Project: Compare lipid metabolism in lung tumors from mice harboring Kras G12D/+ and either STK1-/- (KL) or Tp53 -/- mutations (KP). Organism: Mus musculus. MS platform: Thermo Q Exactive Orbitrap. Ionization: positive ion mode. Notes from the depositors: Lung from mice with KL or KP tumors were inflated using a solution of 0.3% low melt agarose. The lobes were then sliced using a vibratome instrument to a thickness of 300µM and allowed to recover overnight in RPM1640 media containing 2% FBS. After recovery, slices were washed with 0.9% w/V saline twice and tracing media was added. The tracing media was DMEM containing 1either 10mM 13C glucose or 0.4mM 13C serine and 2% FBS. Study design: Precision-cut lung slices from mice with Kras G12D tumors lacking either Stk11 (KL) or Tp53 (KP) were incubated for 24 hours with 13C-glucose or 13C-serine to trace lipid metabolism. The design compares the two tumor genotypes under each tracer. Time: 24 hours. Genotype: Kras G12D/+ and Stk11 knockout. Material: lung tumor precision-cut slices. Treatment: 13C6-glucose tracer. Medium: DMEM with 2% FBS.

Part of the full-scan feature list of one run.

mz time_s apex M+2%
1554.145 748 1.3e7 48
786.601 748 7.3e8 15
718.575 748 4.6e8 9
789.610 748 1.5e8 -
809.653 748 8.7e7 -
1504.169 748 2.3e7 57
770.606 748 1.6e7 -
742.619 748 1.4e7 -
1536.098 748 1.2e7 50
744.554 749 9.1e7 12
747.563 749 1.1e7 -
738.543 750 1.0e7 -
676.527 750 1.2e7 8
1438.155 750 9.3e6 -
720.590 752 4.4e8 10
839.626 752 2.1e7 19
836.616 753 1.2e8 16
794.569 753 5.7e7 14
779.632 754 4.5e7 12
550.628 754 1.5e7 12
730.540 754 9.9e6 -
774.601 755 3.8e7 13
820.621 755 1.3e7 17
949.796 755 1.3e7 -
744.590 756 1.0e8 -
829.648 756 1.6e7 14
702.543 757 1.5e8 10
756.635 757 1.3e8 18
794.605 757 7.7e7 -
754.565 758 2.7e7 11
706.540 759 2.5e7 14
709.550 759 1.6e7 11
608.525 759 9.4e6 11
746.606 760 2.6e8 12
812.616 760 1.9e8 15
663.454 760 1.6e8 11
818.606 760 3.5e7 -
770.570 760 3.3e7 13
704.560 760 2.1e7 13
680.480 760 1.5e7 -
759.637 761 4.0e7 12
776.559 762 1.6e8 -
796.621 762 1.1e8 15
754.575 762 4.1e7 14
682.540 762 4.2e7 12
685.550 762 2.6e7 8
824.616 764 9.8e6 15
794.709 765 1.6e7 16
762.601 766 3.8e8 13
752.559 766 2.5e8 -
765.610 766 8.4e7 15
778.575 766 5.2e7 11
820.621 766 3.5e7 -
862.632 767 1.0e7 22
800.616 767 9.8e6 12
661.550 767 2.1e7 8
770.606 767 1.5e7 -
558.509 767 1.5e7 8
523.472 768 3.7e7 8
728.559 768 2.7e7 8
658.540 768 2.4e7 14
849.764 768 1.0e8 15
846.754 768 9.2e7 22
526.482 768 1.5e7 11
841.642 769 2.2e7 38
822.637 769 2.2e7 16
785.653 770 1.1e8 15
697.365 770 3.7e7 4
634.540 770 2.5e7 9
637.550 770 9.3e6 14
754.572 770 3.4e7 13
772.621 770 2.2e7 -
788.616 772 5.7e8 14
791.626 772 1.1e8 15
746.569 772 9.4e7 12
838.632 773 1.0e8 17
796.585 773 6.3e7 14
811.669 775 1.1e9 16
833.650 775 1.6e7 12
552.498 777 1.9e7 11
587.535 777 1.5e7 9
549.488 778 8.5e7 8
584.525 778 5.7e7 10
757.707 778 9.2e6 19
926.790 778 1.6e7 -
831.695 780 1.2e7 12
923.780 780 4.2e8 19
920.771 780 3.3e8 26
644.524 780 9.1e6 9
658.541 781 1.2e8 11
661.550 781 7.6e7 9
616.530 781 2.8e7 8
641.514 781 1.5e7 18
973.796 782 4.4e7 24
970.786 782 4.1e7 29
787.669 782 1.9e7 19
928.735 782 1.3e7 20
925.726 782 1.0e7 31
814.632 783 6.2e7 18
817.642 783 1.4e7 26
770.651 783 1.4e7 20
799.669 784 4.5e7 14
634.541 786 1.6e8 11
637.550 786 6.8e7 8
617.514 786 3.9e7 9
599.504 786 2.3e7 9
620.524 786 1.6e7 -
639.496 786 1.3e7 11
602.513 786 9.5e6 9
690.618 787 3.6e7 -
837.685 787 2.8e7 15
746.606 787 1.9e7 12
822.601 787 1.1e7 14
684.556 789 4.3e7 12
644.598 789 3.2e7 12
626.587 789 2.2e7 12
864.648 789 2.0e7 21
687.566 789 1.9e7 14
822.637 789 1.6e7 -
610.541 789 2.1e8 11
613.550 789 1.0e8 8
691.622 789 1.8e7 -
575.504 790 1.4e8 9
578.513 790 6.2e7 7
615.496 790 1.7e7 -
593.514 790 1.0e7 10
840.648 790 1.5e7 -
817.698 792 8.9e6 36
814.688 793 9.4e7 11
565.567 793 2.1e7 7
748.622 793 1.3e7 14
730.575 793 1.8e7 11
784.666 794 5.4e7 22
643.530 794 1.0e7 12
660.556 794 5.8e7 12
780.590 794 5.0e7 -
663.566 794 3.3e7 11
824.653 795 5.7e7 16
904.735 797 2.0e7 21
901.726 797 1.2e7 27
636.556 798 5.7e7 10
639.566 798 2.2e7 11
804.590 798 1.0e7 -
899.780 799 5.5e8 17
898.777 799 9.5e7 -
601.519 799 2.5e7 9
774.637 799 1.5e7 13
890.664 799 1.2e7 22
787.669 800 2.6e8 15
813.685 804 1.5e9 15
822.740 804 1.6e7 16
1626.362 804 1.5e7 58
835.666 805 2.6e7 14
896.771 808 3.7e8 -
866.663 809 2.0e7 24
858.754 809 9.3e6 31
850.786 810 1.0e8 19
861.764 810 1.1e7 -
901.804 810 9.3e6 -
589.550 810 3.2e7 8
551.503 811 1.3e8 9
554.513 811 6.4e7 7
586.540 811 5.9e7 9
725.397 813 3.2e7 5
816.647 813 1.5e7 15
824.652 813 1.1e7 -
620.598 815 1.2e7 15
602.587 815 1.1e7 15
839.700 817 5.1e7 17
642.546 818 1.2e8 -
625.519 818 3.2e7 -
999.812 819 1.1e7 -
646.613 820 1.5e8 11
628.603 820 1.1e8 10
577.519 820 9.7e7 9
612.556 820 8.6e7 9
580.529 820 4.2e7 8
615.566 820 4.0e7 9
728.640 820 3.9e7 18
789.685 820 2.6e7 25
668.595 820 1.1e7 13
665.582 820 8.9e6 26
662.572 822 1.1e7 16
842.663 823 1.2e7 18
815.700 824 2.4e8 17
949.796 824 1.5e8 20
801.685 824 4.2e7 14
819.715 824 1.2e7 45
837.682 824 9.1e6 -
686.572 824 3.9e7 10
689.581 824 9.3e6 12
618.546 825 1.1e8 9
601.519 825 5.3e7 -
644.561 826 4.3e8 11
627.535 826 1.2e8 10
649.516 827 3.8e7 11
609.524 827 1.4e7 11
948.793 829 3.0e7 -
827.700 829 1.3e7 18
850.632 829 9.0e6 15
594.546 830 1.1e7 8
872.771 831 3.8e8 22
875.780 831 3.4e8 17
946.786 831 1.2e8 -
834.755 831 1.5e7 -
880.735 831 1.3e7 19
662.572 832 7.5e7 11
892.679 832 1.7e7 18
665.582 832 1.4e7 12
645.546 832 1.3e7 15
620.561 834 7.7e7 9
877.726 834 1.6e7 -
603.535 834 6.0e7 11
629.551 834 3.8e7 -
837.765 834 1.6e7 20
625.517 834 1.0e7 -
868.680 835 1.6e7 20
638.572 835 3.9e7 11
799.749 835 1.9e7 -
641.582 835 1.5e7 13
882.830 835 1.2e7 -
596.561 838 2.1e7 10
881.827 838 1.9e7 -
796.739 838 1.1e7 -
800.753 838 9.9e6 -
561.524 838 9.4e6 7
648.629 838 4.0e7 19
878.817 838 1.7e7 26
579.535 838 1.0e7 9
812.698 841 1.6e7 14
593.598 841 1.5e7 7
688.588 841 1.4e7 14
646.577 842 1.7e8 10
629.551 842 6.5e7 10
716.634 842 2.9e7 16
651.532 843 1.8e7 9
975.812 845 1.7e7 37
837.682 847 2.8e7 16
815.700 847 7.4e8 16
820.701 850 1.9e7 22
622.613 851 1.9e7 17
604.603 851 1.8e7 17
842.719 851 1.3e7 -
666.618 853 1.2e8 13
841.715 853 2.4e7 -
925.796 854 3.1e8 18
922.786 854 2.1e8 27
930.751 855 1.6e7 20
655.673 855 1.1e7 11
637.662 855 9.0e6 10
630.618 856 1.1e8 -
648.629 857 1.3e8 13
632.625 858 1.1e7 -
670.611 858 1.0e7 13
887.781 858 1.7e7 -
927.741 860 1.1e7 -
888.784 860 9.5e6 8
885.774 860 8.9e6 -
614.572 861 1.1e7 12
582.545 861 1.0e7 13
579.535 861 1.8e7 11
884.770 861 1.5e7 -
843.718 862 1.3e7 -
753.428 864 2.2e7 5
537.524 864 2.1e7 8
555.535 864 1.5e7 8
572.561 864 1.3e7 9
646.577 866 1.7e7 -
972.802 868 2.0e7 -
756.671 870 1.1e7 19
670.577 870 1.1e7 -
817.716 871 4.4e7 23
918.695 871 1.6e7 17
624.629 871 1.2e7 -
856.776 871 1.2e7 -
640.588 872 1.8e7 11
605.550 873 1.7e7 10
852.648 873 1.0e7 18
926.817 874 1.8e7 -
581.550 875 9.6e6 9
563.540 875 9.1e6 9
648.593 875 2.6e7 11
598.577 875 1.1e7 8
631.566 875 1.1e7 -
650.645 877 5.2e7 18
829.716 877 9.8e6 31
646.577 879 1.2e7 -
898.785 880 2.3e8 -
894.696 880 2.4e7 -
672.592 880 2.3e7 10
901.796 880 2.0e8 15
863.781 880 1.5e7 20
860.770 880 1.4e7 -
903.741 880 1.1e7 -
825.765 884 1.7e8 -
870.695 884 1.2e7 -
833.791 884 1.1e7 103
828.774 884 9.2e6 -
827.771 885 2.9e7 -
837.805 885 8.9e6 -
831.784 886 9.7e6 -
901.727 889 1.1e7 -
896.771 889 2.3e8 -
819.718 891 9.5e6 -
897.774 893 1.4e8 -
926.798 893 4.6e7 8
911.820 894 1.2e7 -
907.806 896 1.3e7 -
905.738 896 1.1e7 -
899.782 897 4.0e8 -
909.813 897 1.3e7 -
904.735 899 2.0e7 -
822.755 903 1.4e8 -
824.761 903 3.0e7 -
795.718 904 3.6e7 23
823.758 905 8.3e7 -
792.708 905 1.5e7 27
650.645 908 1.3e8 14
632.634 908 1.1e8 13
934.786 911 1.1e7 -
882.791 914 4.7e7 20
951.811 914 2.9e7 -
876.802 914 8.6e7 20
902.799 917 5.2e7 -
919.749 920 1.1e7 -
904.832 922 1.2e7 -
781.460 924 1.1e7 5
945.764 925 9.2e6 -
872.713 925 1.2e7 19
785.739 928 2.9e7 15
913.796 930 1.4e7 24
652.660 931 5.1e7 29
656.673 931 1.6e7 76
693.637 931 1.3e7 7
692.634 934 2.4e7 -
910.786 934 9.3e6 -
881.738 935 1.6e7 -
892.738 935 1.4e7 -
975.811 938 2.7e7 40
896.751 938 9.1e6 14
875.780 938 7.7e8 17
874.777 938 1.4e8 -
880.735 938 2.8e7 -
879.792 939 9.1e6 -
922.786 940 1.5e8 -
878.789 940 2.9e7 -
872.771 941 5.7e8 -
877.726 941 1.8e7 -
996.801 942 9.4e6 -
925.796 946 2.1e8 18
924.796 946 4.6e7 -
821.733 946 1.8e7 -
818.723 948 1.0e7 -
930.750 949 1.1e7 -
895.748 951 1.6e7 -
926.817 959 1.3e7 -
862.816 960 1.2e7 -
848.771 960 5.5e8 23
856.735 960 2.4e7 -
859.806 960 1.9e7 -
863.820 960 1.6e7 -
857.799 960 1.6e7 -
854.728 960 1.1e7 -
902.817 961 1.1e7 -
942.754 961 9.1e6 30
945.764 961 9.9e6 -
851.780 963 7.2e8 17
861.813 963 2.2e7 -
853.726 963 1.7e7 -
857.738 963 1.2e7 -
865.826 963 1.0e7 -
864.823 963 9.8e6 -
578.513 963 8.8e6 11
927.812 966 3.2e7 20
869.742 967 1.3e7 -
871.749 968 2.9e7 -
868.739 970 1.9e7 -
928.775 971 4.6e7 22
908.806 978 1.3e7 -
995.780 979 3.0e7 22
918.754 979 2.4e7 24
992.770 979 1.5e7 33
858.790 979 1.1e7 17
921.764 981 2.3e7 -
953.817 982 2.5e7 -
847.749 982 2.9e7 -
844.739 982 2.5e7 -
945.765 984 1.4e7 21
848.753 985 1.3e7 -
906.750 986 2.7e7 -
584.561 986 1.5e7 7
901.796 987 5.8e8 -
899.790 990 2.9e8 -
904.744 990 1.2e7 -
898.787 992 4.6e8 -
972.802 992 8.2e7 31
771.718 992 1.5e7 -
975.812 993 7.6e7 22
903.741 993 2.0e7 -
968.770 999 2.2e7 31
